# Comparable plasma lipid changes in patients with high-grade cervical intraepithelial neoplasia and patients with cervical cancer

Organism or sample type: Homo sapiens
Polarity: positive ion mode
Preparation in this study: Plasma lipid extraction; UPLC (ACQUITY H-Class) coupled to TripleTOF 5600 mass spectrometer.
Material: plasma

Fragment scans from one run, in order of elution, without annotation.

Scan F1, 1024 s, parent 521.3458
59.0644 (11) 461.8621 (11) 463.2052 (17) 463.2812 (50) 463.2903 (89) 463.2995 (100) 463.3086 (67) 463.3177 (28) 521.3464 (39)

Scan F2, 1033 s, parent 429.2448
59.0633 (14) 117.1133 (9) 370.9440 (9) 371.1699 (9) 429.2390 (100) 429.2507 (45)

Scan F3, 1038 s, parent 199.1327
69.0744 (16) 111.1112 (21) 111.1171 (37) 111.1201 (29) 157.0983 (21) 157.9708 (29) 157.9761 (33) 158.0098 (100)

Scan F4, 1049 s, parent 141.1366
58.0665 (9) 59.0623 (18) 84.0787 (28) 84.0826 (46) 84.0904 (18) 98.9786 (18) 99.0587 (18) 141.1347 (63) 141.1381 (100)

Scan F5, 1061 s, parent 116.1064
72.0847 (5) 74.0983 (100)

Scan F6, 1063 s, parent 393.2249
59.0646 (16) 114.1343 (16) 149.0185 (16) 150.0223 (16) 150.0309 (41) 167.0353 (16) 168.0357 (25) 393.2236 (100) 393.2292 (50)

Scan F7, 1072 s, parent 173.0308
73.9538 (9) 114.9798 (36) 114.9859 (27) 131.0785 (14) 131.0817 (18) 132.0054 (32) 156.0047 (32) 156.0117 (18) 173.0323 (100)

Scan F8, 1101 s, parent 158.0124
54.9875 (10) 98.9732 (100) 98.9774 (90) 116.0701 (10) 116.9486 (10) 158.0086 (74) 158.0140 (69)

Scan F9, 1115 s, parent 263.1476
104.9935 (82) 113.0589 (59) 202.9697 (41) 204.9167 (41) 245.2175 (100)

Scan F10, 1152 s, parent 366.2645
88.1100 (55) 88.1126 (80) 88.1153 (76) 88.1179 (36) 88.1219 (16) 280.9548 (8) 321.9776 (8) 323.0026 (4) 349.2272 (8) 366.2623 (100)

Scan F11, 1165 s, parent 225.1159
169.0997 (100) 183.1124 (83) 225.1135 (83) 225.1177 (100)
